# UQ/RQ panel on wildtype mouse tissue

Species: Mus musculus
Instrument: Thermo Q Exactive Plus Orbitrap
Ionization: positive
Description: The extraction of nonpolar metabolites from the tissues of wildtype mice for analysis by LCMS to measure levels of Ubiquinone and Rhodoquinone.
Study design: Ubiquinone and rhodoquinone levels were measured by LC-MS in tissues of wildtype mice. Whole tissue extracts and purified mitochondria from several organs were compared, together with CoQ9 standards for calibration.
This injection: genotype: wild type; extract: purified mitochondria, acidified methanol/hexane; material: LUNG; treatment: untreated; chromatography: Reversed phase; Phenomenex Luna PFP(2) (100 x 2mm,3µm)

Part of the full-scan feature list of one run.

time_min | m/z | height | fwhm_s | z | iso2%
4.26 | 851.623 | 4.9e4 | 6 | 2 | -
4.26 | 728.588 | 4.7e4 | 14 | - | -
4.26 | 738.620 | 3.5e4 | 8 | - | -
4.26 | 879.284 | 3.5e4 | 9 | 1 | -
4.26 | 781.613 | 2.8e4 | 3 | - | -
4.26 | 653.563 | 2.2e4 | 2 | - | -
4.26 | 952.707 | 2.0e4 | 7 | - | -
4.26 | 879.621 | 2.0e4 | 6 | - | -
4.26 | 969.703 | 1.8e4 | 4 | - | -
4.26 | 923.614 | 1.3e4 | 7 | - | -
4.27 | 868.681 | 5.0e4 | 11 | - | -
4.27 | 625.396 | 4.3e4 | 12 | - | -
4.27 | 729.556 | 3.7e4 | 25 | - | -
4.27 | 771.605 | 3.2e4 | 7 | - | -
4.27 | 790.604 | 3.0e4 | 8 | - | -
4.27 | 723.503 | 2.9e4 | 4 | - | -
4.27 | 820.619 | 2.9e4 | 14 | - | -
4.27 | 713.563 | 2.7e4 | 3 | - | -
4.27 | 714.570 | 2.7e4 | 8 | - | -
4.27 | 881.299 | 2.7e4 | 10 | 3 | -
4.27 | 873.643 | 2.7e4 | 4 | - | -
4.27 | 902.677 | 2.6e4 | 6 | - | -
4.27 | 727.552 | 2.5e4 | 2 | - | -
4.27 | 886.680 | 2.5e4 | 5 | - | -
4.27 | 881.132 | 2.3e4 | 9 | 2 | -
4.27 | 901.675 | 1.9e4 | 6 | - | -
4.27 | 951.663 | 1.8e4 | 9 | - | -
4.27 | 959.683 | 1.4e4 | 4 | - | -
4.28 | 824.655 | 4.4e4 | 8 | - | -
4.28 | 744.445 | 4.4e4 | 3 | - | -
4.28 | 749.417 | 4.2e4 | 2 | - | -
4.28 | 852.637 | 3.6e4 | 4 | - | -
4.28 | 884.689 | 3.6e4 | 14 | - | -
4.28 | 654.551 | 3.4e4 | 4 | - | -
4.28 | 733.550 | 3.3e4 | 7 | - | -
4.28 | 839.654 | 2.5e4 | 7 | - | -
4.28 | 621.534 | 1.8e4 | 4 | - | -
4.28 | 972.721 | 1.7e4 | 7 | - | -
4.28 | 868.156 | 1.7e4 | 2 | - | -
4.28 | 891.666 | 1.4e4 | 10 | - | -
4.29 | 889.656 | 2.2e4 | 6 | - | -
4.29 | 807.420 | 2.1e4 | 4 | - | -
4.29 | 939.711 | 1.9e4 | 7 | - | -
4.29 | 756.061 | 1.5e4 | 10 | - | -
4.30 | 633.991 | 3.3e4 | 12 | - | -
4.30 | 705.506 | 3.1e4 | 4 | - | -
4.30 | 782.638 | 2.7e4 | 7 | - | -
4.30 | 613.507 | 2.3e4 | 3 | - | -
4.30 | 604.970 | 2.3e4 | 12 | - | -
4.30 | 916.678 | 1.9e4 | 9 | - | -
4.31 | 753.495 | 4.9e4 | 6 | - | -
4.31 | 617.474 | 4.8e4 | 15 | - | -
4.31 | 624.546 | 4.1e4 | 6 | - | -
4.31 | 746.567 | 4.0e4 | 7 | - | -
4.31 | 757.606 | 3.7e4 | 5 | - | -
4.31 | 610.520 | 3.5e4 | 4 | - | -
4.31 | 885.693 | 3.3e4 | 7 | - | -
4.31 | 696.587 | 3.1e4 | 6 | - | -
4.31 | 643.415 | 3.1e4 | 3 | - | -
4.31 | 866.683 | 3.0e4 | 11 | - | -
4.31 | 799.610 | 2.9e4 | 8 | - | -
4.31 | 766.644 | 2.9e4 | 5 | - | -
4.31 | 810.666 | 2.9e4 | 4 | - | -
4.31 | 882.677 | 2.8e4 | 4 | - | -
4.31 | 910.695 | 2.7e4 | 4 | - | -
4.31 | 922.748 | 2.5e4 | 4 | - | -
4.31 | 828.635 | 2.4e4 | 4 | - | -
4.31 | 812.650 | 2.4e4 | 4 | - | -
4.31 | 875.652 | 1.9e4 | 14 | - | -
4.31 | 900.665 | 1.9e4 | 8 | - | -
4.32 | 731.561 | 4.4e4 | 7 | - | -
4.32 | 645.507 | 4.4e4 | 21 | - | -
4.32 | 618.483 | 3.2e4 | 5 | - | -
4.32 | 842.672 | 2.7e4 | 8 | - | -
4.32 | 669.521 | 2.5e4 | 8 | - | -
4.32 | 810.548 | 2.5e4 | 10 | - | -
4.32 | 791.551 | 2.5e4 | 12 | - | -
4.32 | 925.706 | 2.4e4 | 3 | - | -
4.32 | 954.740 | 2.2e4 | 7 | - | -
4.32 | 984.756 | 1.8e4 | 12 | - | -
4.32 | 678.579 | 1.8e4 | 5 | - | -
4.32 | 850.669 | 1.8e4 | 5 | - | -
4.32 | 751.058 | 1.7e4 | 6 | 1 | -
4.32 | 974.723 | 1.6e4 | 10 | - | -
4.32 | 981.728 | 1.6e4 | 6 | - | -
4.32 | 958.715 | 1.5e4 | 4 | - | -
4.32 | 961.694 | 1.5e4 | 7 | - | -
4.32 | 723.037 | 1.4e4 | 3 | - | -
4.33 | 650.550 | 4.2e4 | 10 | 1 | -
4.33 | 829.620 | 3.7e4 | 14 | - | -
4.33 | 670.533 | 3.7e4 | 12 | - | -
4.33 | 635.453 | 3.5e4 | 7 | - | -
4.33 | 912.719 | 3.5e4 | 11 | - | -
4.33 | 774.433 | 3.4e4 | 12 | - | -
4.33 | 940.741 | 3.3e4 | 8 | 1 | -
4.33 | 883.688 | 2.9e4 | 3 | - | -
4.33 | 820.607 | 2.8e4 | 7 | - | -
4.33 | 813.629 | 2.8e4 | 13 | - | -
4.33 | 937.713 | 2.5e4 | 6 | - | -
4.33 | 943.700 | 2.3e4 | 11 | - | -
4.33 | 964.719 | 2.3e4 | 2 | - | -
4.33 | 939.728 | 2.2e4 | 10 | - | -
4.33 | 651.566 | 2.1e4 | 10 | - | -
4.33 | 968.716 | 1.9e4 | 8 | - | -
4.33 | 637.546 | 1.8e4 | 3 | - | -
4.33 | 722.041 | 1.6e4 | 7 | - | -
4.33 | 906.681 | 1.6e4 | 7 | - | -
4.33 | 861.645 | 1.6e4 | 10 | - | -
4.33 | 809.098 | 1.5e4 | 6 | - | -
4.33 | 980.722 | 1.5e4 | 5 | - | -
4.33 | 985.732 | 1.5e4 | 6 | - | -
4.33 | 993.699 | 1.5e4 | 6 | - | -
4.33 | 743.068 | 1.4e4 | 8 | - | -
4.34 | 636.551 | 3.7e4 | 7 | - | -
4.34 | 921.747 | 3.0e4 | 6 | - | -
4.34 | 796.540 | 3.0e4 | 7 | 1 | 56
4.34 | 890.650 | 2.3e4 | 10 | - | -
4.36 | 817.471 | 4.8e4 | 4 | - | -
4.36 | 761.574 | 3.7e4 | 5 | - | -
4.36 | 737.486 | 3.4e4 | 4 | - | -
4.36 | 613.368 | 2.8e4 | 6 | - | -
4.36 | 898.735 | 2.7e4 | 9 | - | -
4.36 | 831.630 | 2.6e4 | 15 | - | -
4.36 | 908.696 | 2.5e4 | 9 | - | -
4.36 | 718.544 | 2.4e4 | 9 | - | -
4.36 | 873.651 | 2.4e4 | 4 | - | -
4.36 | 907.670 | 2.3e4 | 10 | - | -
4.36 | 780.084 | 1.8e4 | 6 | - | -
4.36 | 931.683 | 1.7e4 | 4 | - | -
4.37 | 613.614 | 5.0e4 | 17 | - | -
4.37 | 896.715 | 4.7e4 | 6 | - | -
4.37 | 622.549 | 4.1e4 | 12 | - | -
4.37 | 774.445 | 3.5e4 | 4 | - | -
4.37 | 892.681 | 2.5e4 | 6 | - | -
4.37 | 874.641 | 2.5e4 | 17 | - | -
4.37 | 941.726 | 2.4e4 | 6 | - | -
4.37 | 653.574 | 2.3e4 | 7 | - | -
4.37 | 783.642 | 1.7e4 | 6 | - | -
4.37 | 971.732 | 1.6e4 | 6 | - | -
4.38 | 904.651 | 3.7e4 | 4 | - | -
4.38 | 630.620 | 3.2e4 | 23 | - | -
4.38 | 650.434 | 3.2e4 | 4 | - | -
4.38 | 654.495 | 2.8e4 | 4 | - | -
4.38 | 674.540 | 2.7e4 | 6 | - | -
4.38 | 853.701 | 2.6e4 | 8 | - | -
4.38 | 876.653 | 2.5e4 | 10 | - | -
4.38 | 980.735 | 1.8e4 | 4 | 1 | -
4.38 | 805.602 | 1.8e4 | 3 | - | -
4.38 | 612.169 | 1.4e4 | 3 | - | -
4.39 | 848.641 | 3.4e4 | 14 | - | -
4.39 | 613.517 | 2.7e4 | 8 | - | -
4.40 | 700.561 | 3.8e4 | 6 | - | -
4.40 | 742.590 | 3.6e4 | 4 | - | -
4.40 | 787.597 | 2.9e4 | 6 | - | -
4.40 | 639.483 | 2.3e4 | 3 | - | -
4.40 | 854.693 | 2.1e4 | 7 | - | -
4.41 | 808.662 | 4.7e4 | 4 | - | -
4.41 | 815.634 | 4.6e4 | 12 | - | -
4.41 | 917.709 | 3.2e4 | 14 | 1 | -
4.41 | 768.655 | 2.4e4 | 7 | - | -
4.41 | 677.031 | 1.9e4 | 6 | - | -
4.42 | 636.566 | 5.1e4 | 4 | - | -
4.42 | 782.682 | 4.4e4 | 4 | - | -
4.42 | 722.637 | 3.9e4 | 3 | - | -
4.42 | 641.466 | 3.3e4 | 3 | - | -
4.42 | 927.754 | 2.6e4 | 4 | - | -
4.42 | 856.672 | 2.5e4 | 11 | - | -
4.42 | 812.667 | 2.4e4 | 7 | - | -
4.42 | 903.679 | 2.0e4 | 14 | - | -
4.42 | 796.529 | 1.8e4 | 3 | - | -
4.42 | 631.311 | 1.4e4 | 2 | - | -
4.42 | 985.763 | 1.3e4 | 4 | - | -
4.43 | 661.439 | 5.0e4 | 2 | - | -
4.43 | 626.552 | 4.7e4 | 4 | - | -
4.43 | 731.571 | 4.2e4 | 4 | - | -
4.43 | 814.655 | 3.8e4 | 8 | - | -
4.43 | 606.535 | 3.2e4 | 7 | - | -
4.43 | 796.675 | 3.1e4 | 8 | - | -
4.43 | 936.731 | 2.9e4 | 4 | - | -
4.43 | 870.715 | 2.8e4 | 5 | - | -
4.43 | 923.196 | 2.7e4 | 6 | - | -
4.43 | 937.735 | 2.7e4 | 4 | - | -
4.43 | 695.598 | 2.7e4 | 4 | - | -
4.43 | 605.529 | 2.7e4 | 4 | - | -
4.43 | 761.603 | 2.6e4 | 4 | - | -
4.43 | 681.602 | 2.6e4 | 4 | - | -
4.43 | 708.618 | 2.5e4 | 4 | - | -
4.43 | 889.674 | 2.0e4 | 4 | - | -
4.43 | 906.713 | 1.9e4 | 4 | - | -
4.43 | 959.715 | 1.7e4 | 8 | - | -
4.43 | 958.735 | 1.7e4 | 3 | - | -
4.43 | 712.049 | 1.5e4 | 6 | - | -
4.43 | 995.746 | 1.3e4 | 5 | - | -
4.44 | 770.630 | 4.6e4 | 5 | - | -
4.44 | 802.602 | 4.3e4 | 22 | - | -
4.44 | 764.645 | 4.0e4 | 6 | 1 | -
4.44 | 620.534 | 3.0e4 | 5 | - | -
4.44 | 951.720 | 2.7e4 | 5 | - | -
4.44 | 873.669 | 2.5e4 | 5 | - | -
4.44 | 861.630 | 2.2e4 | 7 | - | -
4.44 | 970.774 | 2.1e4 | 6 | - | -
4.44 | 953.736 | 1.8e4 | 6 | - | -
4.44 | 693.582 | 1.7e4 | 5 | - | -
4.44 | 655.016 | 1.6e4 | 4 | - | -
4.45 | 715.565 | 3.8e4 | 4 | - | -
4.45 | 799.634 | 3.6e4 | 4 | - | -
4.45 | 751.521 | 3.5e4 | 3 | - | -
4.45 | 902.684 | 3.2e4 | 9 | - | -
4.45 | 774.433 | 3.1e4 | 8 | - | -
4.45 | 879.582 | 3.0e4 | 10 | - | -
4.45 | 938.731 | 3.0e4 | 8 | - | -
4.45 | 964.728 | 2.8e4 | 4 | - | -
4.45 | 943.729 | 2.8e4 | 4 | - | -
4.45 | 632.637 | 2.7e4 | 14 | - | -
4.45 | 946.723 | 2.5e4 | 14 | - | -
4.45 | 731.409 | 2.5e4 | 5 | - | -
4.45 | 980.766 | 2.4e4 | 5 | - | -
4.45 | 978.755 | 2.2e4 | 6 | - | -
4.45 | 699.044 | 2.1e4 | 8 | - | -
4.45 | 969.761 | 2.1e4 | 4 | - | -
4.45 | 761.480 | 2.0e4 | 4 | - | -
4.45 | 851.703 | 1.7e4 | 6 | - | -
4.45 | 952.212 | 1.5e4 | 6 | - | -
4.46 | 701.409 | 4.8e4 | 6 | - | -
4.46 | 676.530 | 3.4e4 | 6 | - | -
4.46 | 966.781 | 2.0e4 | 5 | - | -
4.46 | 690.039 | 1.3e4 | 4 | - | -
4.46 | 982.751 | 1.3e4 | 4 | - | -
4.47 | 841.690 | 2.9e4 | 9 | - | -
4.47 | 643.365 | 2.8e4 | 9 | - | -
4.48 | 838.711 | 4.4e4 | 7 | - | -
4.48 | 662.428 | 2.6e4 | 4 | - | -
4.49 | 866.715 | 4.2e4 | 4 | - | -
4.49 | 692.613 | 3.7e4 | 4 | - | -
4.49 | 809.705 | 2.2e4 | 2 | - | -
4.49 | 699.412 | 1.7e4 | 8 | - | -
4.50 | 882.730 | 4.5e4 | 10 | - | -
4.50 | 751.655 | 3.8e4 | 4 | - | -
4.50 | 720.619 | 2.9e4 | 3 | 1 | -
4.50 | 677.598 | 2.6e4 | 7 | - | -
4.50 | 772.489 | 1.9e4 | 4 | - | -
4.50 | 821.712 | 1.5e4 | 6 | - | -
4.51 | 621.546 | 4.7e4 | 4 | - | -
4.51 | 695.556 | 4.2e4 | 2 | - | -
4.51 | 940.762 | 3.5e4 | 7 | - | -
4.51 | 704.610 | 3.3e4 | 7 | - | -
4.51 | 989.733 | 1.8e4 | 6 | - | -
4.52 | 714.466 | 5.1e4 | 2 | - | -
4.52 | 718.543 | 5.1e4 | 6 | - | -
4.52 | 887.660 | 5.0e4 | 7 | - | -
4.52 | 693.535 | 4.9e4 | 2 | - | -
4.52 | 675.515 | 4.2e4 | 4 | - | -
4.52 | 765.510 | 3.9e4 | 5 | - | -
4.52 | 847.611 | 3.8e4 | 7 | - | -
4.52 | 851.575 | 3.5e4 | 4 | - | -
4.52 | 965.727 | 3.3e4 | 8 | - | -
4.52 | 748.524 | 3.1e4 | 7 | - | -
4.52 | 981.765 | 2.6e4 | 3 | 1 | -
4.52 | 704.490 | 2.3e4 | 3 | - | -
4.53 | 855.708 | 5.0e4 | 9 | - | -
4.53 | 945.733 | 4.8e4 | 6 | - | -
4.53 | 783.659 | 4.6e4 | 10 | - | -
4.53 | 880.740 | 4.1e4 | 8 | - | -
4.53 | 975.751 | 3.6e4 | 4 | 1 | -
4.53 | 875.625 | 3.4e4 | 5 | - | -
4.53 | 957.739 | 3.0e4 | 9 | - | -
4.53 | 818.462 | 2.9e4 | 6 | - | -
4.53 | 727.451 | 2.9e4 | 4 | - | -
4.53 | 995.728 | 2.4e4 | 4 | - | -
4.53 | 999.754 | 1.3e4 | 4 | - | -
4.54 | 776.565 | 4.8e4 | 6 | - | -
4.54 | 730.424 | 4.7e4 | 9 | - | -
4.54 | 671.575 | 4.7e4 | 6 | - | -
4.54 | 853.737 | 4.6e4 | 8 | - | -
4.54 | 848.763 | 4.4e4 | 4 | 1 | -
4.54 | 848.611 | 4.3e4 | 4 | - | -
4.54 | 933.697 | 4.0e4 | 11 | - | -
4.54 | 849.599 | 3.9e4 | 7 | - | -
4.54 | 879.768 | 3.5e4 | 6 | - | -
4.54 | 881.762 | 3.3e4 | 7 | - | -
4.54 | 992.745 | 3.1e4 | 6 | - | -
4.54 | 998.776 | 2.0e4 | 7 | - | -
4.55 | 875.783 | 5.0e4 | 4 | - | -
4.55 | 972.762 | 4.9e4 | 12 | - | -
4.55 | 964.789 | 4.9e4 | 8 | - | -
4.55 | 807.679 | 4.9e4 | 10 | - | -
4.55 | 906.842 | 4.6e4 | 4 | - | -
4.55 | 971.764 | 4.3e4 | 9 | - | -
4.55 | 850.774 | 4.2e4 | 4 | - | -
4.55 | 980.805 | 3.7e4 | 4 | - | -
4.55 | 651.437 | 3.7e4 | 2 | - | -
4.55 | 718.619 | 3.1e4 | 4 | - | -
4.55 | 733.419 | 1.6e4 | 4 | - | -
4.56 | 846.652 | 4.7e4 | 4 | - | -
4.56 | 944.736 | 4.6e4 | 12 | - | -
4.56 | 668.625 | 4.6e4 | 4 | - | -
4.56 | 876.640 | 4.5e4 | 7 | - | -
4.56 | 795.689 | 4.1e4 | 7 | - | -
4.56 | 948.766 | 3.9e4 | 6 | - | -
4.56 | 651.615 | 3.7e4 | 4 | - | -
4.56 | 974.750 | 3.5e4 | 7 | - | -
4.56 | 996.802 | 3.5e4 | 4 | 1 | -
4.56 | 934.734 | 3.4e4 | 5 | - | -
4.56 | 821.726 | 2.1e4 | 3 | - | -
4.57 | 697.602 | 3.5e4 | 3 | - | -
4.57 | 739.648 | 3.4e4 | 10 | - | -
4.57 | 725.634 | 2.8e4 | 7 | - | -
4.57 | 979.804 | 2.7e4 | 4 | - | -
4.57 | 627.324 | 2.6e4 | 2 | - | -
4.57 | 777.678 | 2.3e4 | 7 | - | -
4.57 | 655.374 | 1.8e4 | 7 | - | -
4.58 | 723.487 | 4.9e4 | 4 | - | -
4.58 | 892.753 | 4.7e4 | 2 | - | -
4.58 | 723.652 | 3.4e4 | 9 | - | -
4.58 | 779.684 | 3.3e4 | 4 | - | -
4.58 | 732.640 | 3.3e4 | 5 | - | -
4.58 | 767.400 | 2.5e4 | 2 | - | -
4.58 | 994.809 | 1.8e4 | 3 | - | -
4.59 | 882.748 | 3.9e4 | 4 | - | -
4.59 | 613.608 | 3.7e4 | 4 | - | -
4.59 | 674.591 | 3.4e4 | 3 | 1 | -
4.59 | 676.599 | 2.9e4 | 3 | - | -
4.59 | 886.683 | 2.9e4 | 6 | - | -
4.59 | 821.712 | 2.5e4 | 3 | - | -
4.59 | 784.467 | 1.7e4 | 3 | - | -
4.60 | 840.686 | 3.5e4 | 5 | - | -
4.60 | 791.698 | 1.5e4 | 6 | - | -
4.61 | 688.604 | 4.9e4 | 5 | 1 | -
4.61 | 796.677 | 4.0e4 | 3 | - | -
4.61 | 749.076 | 1.3e4 | 3 | - | -
4.62 | 864.737 | 4.7e4 | 6 | - | -
4.62 | 924.781 | 4.7e4 | 3 | - | -
4.62 | 867.717 | 4.5e4 | 4 | - | -
4.62 | 770.490 | 4.2e4 | 2 | - | -
4.62 | 842.686 | 4.2e4 | 2 | - | -
4.62 | 811.596 | 4.1e4 | 4 | - | -
4.62 | 796.507 | 3.3e4 | 2 | - | -
4.62 | 746.416 | 3.3e4 | 2 | - | -
4.63 | 784.658 | 4.4e4 | 3 | - | -
4.63 | 744.594 | 3.5e4 | 4 | - | -
4.63 | 692.621 | 2.1e4 | 2 | - | -
4.64 | 931.742 | 4.5e4 | 2 | - | -
4.64 | 632.472 | 4.0e4 | 2 | - | -
4.64 | 930.735 | 2.9e4 | 4 | - | -
4.64 | 726.595 | 2.8e4 | 2 | - | -
4.64 | 914.746 | 2.7e4 | 2 | - | -
4.64 | 974.769 | 2.2e4 | 2 | - | -
4.64 | 889.655 | 2.0e4 | 2 | - | -
4.65 | 742.614 | 5.0e4 | 6 | - | -
4.65 | 863.611 | 4.9e4 | 12 | - | -
4.65 | 746.662 | 4.6e4 | 3 | - | -
4.65 | 887.709 | 3.9e4 | 7 | - | -
4.65 | 899.729 | 3.8e4 | 2 | - | -
4.65 | 983.774 | 1.9e4 | 4 | - | -
4.65 | 824.385 | 1.7e4 | 5 | - | -
4.67 | 810.556 | 3.8e4 | 6 | - | -
4.70 | 765.381 | 4.7e4 | 4 | - | -
4.73 | 820.579 | 4.6e4 | 3 | - | -
4.73 | 856.336 | 3.4e4 | 5 | - | -
4.74 | 790.562 | 3.8e4 | 3 | - | -
4.75 | 611.462 | 5.0e4 | 3 | - | -
4.75 | 735.660 | 3.2e4 | 5 | - | -
4.75 | 735.533 | 3.0e4 | 4 | - | -
4.75 | 959.733 | 2.5e4 | 11 | - | -
4.76 | 639.489 | 4.7e4 | 3 | 1 | -
4.76 | 742.627 | 4.3e4 | 7 | - | -
4.76 | 662.443 | 3.8e4 | 2 | - | -
4.76 | 760.203 | 3.6e4 | 3 | - | -
4.76 | 601.473 | 2.3e4 | 3 | - | -
4.76 | 690.525 | 2.1e4 | 5 | - | -
4.76 | 762.199 | 2.0e4 | 2 | - | -
4.76 | 691.509 | 1.6e4 | 4 | - | -
4.77 | 743.630 | 5.1e4 | 5 | - | -
4.77 | 650.616 | 5.1e4 | 7 | - | -
4.77 | 813.679 | 4.7e4 | 6 | - | -
4.77 | 883.698 | 4.7e4 | 4 | - | -
4.77 | 857.682 | 4.6e4 | 8 | - | -
4.77 | 827.691 | 4.4e4 | 12 | - | -
4.77 | 867.703 | 3.8e4 | 4 | - | -
4.77 | 755.636 | 3.5e4 | 4 | - | -
4.77 | 917.697 | 3.4e4 | 12 | - | -
4.77 | 925.751 | 3.3e4 | 4 | - | -
4.77 | 803.679 | 2.9e4 | 5 | - | -
4.77 | 812.511 | 2.6e4 | 6 | - | -
4.77 | 626.583 | 2.5e4 | 5 | - | -
4.77 | 805.585 | 2.4e4 | 4 | - | -
4.77 | 655.572 | 1.9e4 | 3 | - | -
4.78 | 730.575 | 4.7e4 | 4 | - | -
4.78 | 750.668 | 4.4e4 | 7 | 1 | -
4.78 | 694.632 | 4.4e4 | 7 | - | -
4.78 | 796.676 | 4.1e4 | 4 | - | -
4.78 | 924.763 | 4.0e4 | 8 | - | -
4.78 | 802.656 | 4.0e4 | 6 | - | -
4.78 | 910.762 | 4.0e4 | 4 | - | -
4.78 | 852.720 | 3.5e4 | 7 | - | -
4.78 | 800.654 | 3.5e4 | 4 | - | -
4.78 | 769.659 | 3.5e4 | 3 | - | -
4.78 | 866.735 | 3.3e4 | 4 | - | -
4.78 | 943.745 | 3.2e4 | 7 | - | -
4.78 | 940.758 | 3.0e4 | 7 | - | -
